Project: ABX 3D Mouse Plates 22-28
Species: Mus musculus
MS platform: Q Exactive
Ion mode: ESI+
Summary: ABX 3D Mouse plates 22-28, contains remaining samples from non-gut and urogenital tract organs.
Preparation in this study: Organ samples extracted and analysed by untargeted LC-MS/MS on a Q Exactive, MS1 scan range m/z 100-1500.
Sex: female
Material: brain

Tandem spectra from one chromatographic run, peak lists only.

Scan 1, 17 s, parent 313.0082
120.9659; 25 / 170.0123; 13 / 188.0233; 61 / 192.0329; 15 / 197.9518; 100 / 215.0533; 11 / 215.9622; 30 / 222.9831; 79 / 266.9731; 12 / 295.0187; 48

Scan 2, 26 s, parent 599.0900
75.8975; 4 / 216.9783; 82 / 335.0062; 100 / 467.0478; 12

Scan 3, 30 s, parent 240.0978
78.0034; 3 / 148.0869; 3 / 176.0818; 10 / 194.0925; 55 / 240.0998; 100

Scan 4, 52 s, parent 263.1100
76.0217; 8 / 85.0647; 13 / 117.0368; 100 / 162.0221; 36 / 172.2241; 7 / 189.0329; 8 / 205.0448; 7 / 245.0949; 45

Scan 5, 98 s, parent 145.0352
84.9598; 16 / 97.0077; 8 / 102.9700; 2 / 104.0085; 5 / 121.9663; 15 / 122.0192; 100 / 126.9554; 2

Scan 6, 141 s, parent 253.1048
138.0218; 16 / 172.8828; 4 / 235.0947; 16 / 242.8031; 4 / 253.1048; 100

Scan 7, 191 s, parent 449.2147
162.0220; 15 / 313.3105; 8 / 449.2150; 100

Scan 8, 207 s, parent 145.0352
62.9295; 2 / 78.9974; 3 / 84.9597; 12 / 97.0076; 6 / 104.0085; 4 / 117.0700; 7 / 121.9663; 12 / 122.0193; 100 / 145.0350; 3

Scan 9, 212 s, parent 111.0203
55.0547; 8 / 69.9342; 11 / 70.9421; 34 / 70.9582; 28 / 87.0041; 23 / 88.0043; 100 / 88.9524; 12 / 89.0021; 19 / 97.0096; 40 / 98.0073; 8

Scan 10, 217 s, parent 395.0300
55.0269; 7 / 57.0542; 5 / 63.9550; 6 / 83.9432; 6 / 200.9182; 7 / 367.0373; 100 / 370.0247; 13 / 379.8144; 7 / 385.0496; 54

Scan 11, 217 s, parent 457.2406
110.0715; 3 / 327.1421; 28 / 439.2332; 4 / 457.2404; 100

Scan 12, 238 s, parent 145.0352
62.9294; 2 / 84.9598; 12 / 97.0076; 5 / 103.9555; 3 / 104.0086; 4 / 117.0699; 6 / 121.9662; 17 / 122.0192; 100 / 145.0352; 3

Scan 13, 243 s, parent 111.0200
69.9343; 4 / 70.9421; 16 / 70.9581; 12 / 87.0041; 16 / 88.0042; 100 / 88.9524; 5 / 88.9682; 4 / 89.0019; 23 / 97.0096; 41 / 98.0070; 10

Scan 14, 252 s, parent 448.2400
77.0006; 4 / 131.0858; 5 / 189.7743; 5 / 191.1064; 19 / 240.2227; 5 / 252.0014; 4 / 321.8464; 5 / 361.4135; 5 / 397.7498; 4 / 448.2390; 100

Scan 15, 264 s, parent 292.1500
60.0450; 7 / 91.9722; 7 / 93.0703; 8 / 209.1661; 8 / 232.1310; 8 / 274.8457; 8 / 275.1255; 26 / 292.1512; 100

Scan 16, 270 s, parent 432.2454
175.1119; 22 / 235.1313; 34 / 378.8968; 5 / 432.2446; 100

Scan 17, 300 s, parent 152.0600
69.9343; 11 / 70.9421; 53 / 70.9582; 63 / 88.9684; 18 / 111.9683; 100 / 111.9844; 36 / 128.9716; 13 / 129.9790; 26 / 146.9741; 12 / 152.0570; 14

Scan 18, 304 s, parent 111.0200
70.9421; 7 / 70.9581; 6 / 77.9989; 4 / 78.9990; 4 / 87.0041; 14 / 88.0043; 100 / 88.9523; 3 / 89.0020; 23 / 97.0095; 34 / 98.0071; 8

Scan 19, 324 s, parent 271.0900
55.9350; 32 / 71.9296; 11 / 72.9375; 31 / 89.9401; 8 / 90.9478; 30 / 113.9638; 100 / 131.9745; 30 / 151.9758; 17 / 230.8904; 17 / 248.9019; 20

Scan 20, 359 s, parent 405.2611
131.9854; 4 / 237.0783; 4 / 248.9346; 4 / 261.9846; 5 / 312.2293; 6 / 405.2651; 100

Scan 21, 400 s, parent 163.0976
72.9375; 31 / 90.9478; 15 / 100.0244; 12 / 105.0334; 35 / 112.9665; 15 / 113.9636; 100 / 121.9566; 26 / 131.9742; 36 / 140.9721; 12 / 163.0975; 58

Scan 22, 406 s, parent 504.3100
71.0857; 5 / 120.9662; 19 / 145.9977; 7 / 152.9183; 5 / 195.0031; 10 / 322.2161; 6 / 341.3052; 38 / 443.2529; 12 / 461.2638; 100 / 504.3056; 22

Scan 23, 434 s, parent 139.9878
56.9652; 2 / 57.9352; 17 / 74.0966; 6 / 98.9613; 10 / 116.9718; 100 / 139.9878; 6

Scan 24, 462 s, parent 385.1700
140.9846; 44 / 143.0002; 19 / 170.9953; 26 / 174.9902; 42 / 185.0106; 28 / 189.0057; 100 / 203.0210; 19 / 209.0109; 20 / 211.0264; 27 / 385.1675; 95

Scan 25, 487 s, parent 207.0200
115.9641; 100 / 116.9725; 4 / 133.9747; 23 / 156.9907; 5 / 165.9912; 7 / 184.0017; 11

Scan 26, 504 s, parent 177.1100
88.0218; 4 / 94.8998; 22 / 116.9715; 6 / 119.0493; 9 / 134.0712; 6 / 135.9263; 63 / 136.0874; 17 / 153.9370; 100 / 153.9804; 8 / 171.9474; 8

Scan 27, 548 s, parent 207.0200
113.9637; 4 / 115.9641; 100 / 116.9720; 4 / 133.9747; 23 / 148.0867; 3 / 156.9907; 5 / 165.1131; 5 / 165.9907; 5 / 184.0015; 10

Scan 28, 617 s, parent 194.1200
58.0655; 13 / 59.0557; 5 / 107.9051; 6 / 135.0443; 67 / 194.1167; 100

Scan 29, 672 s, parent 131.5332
62.9294; 9 / 88.0043; 100 / 89.0021; 20 / 97.0096; 35 / 98.0071; 8 / 111.0206; 2 / 115.9642; 18 / 116.9717; 3 / 117.9597; 3 / 121.9660; 9

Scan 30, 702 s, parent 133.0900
64.9277; 21 / 89.0020; 56 / 89.0598; 100 / 90.0007; 6 / 91.9142; 5 / 98.0072; 8 / 105.0700; 5 / 117.9591; 9 / 118.9676; 6 / 123.9647; 17
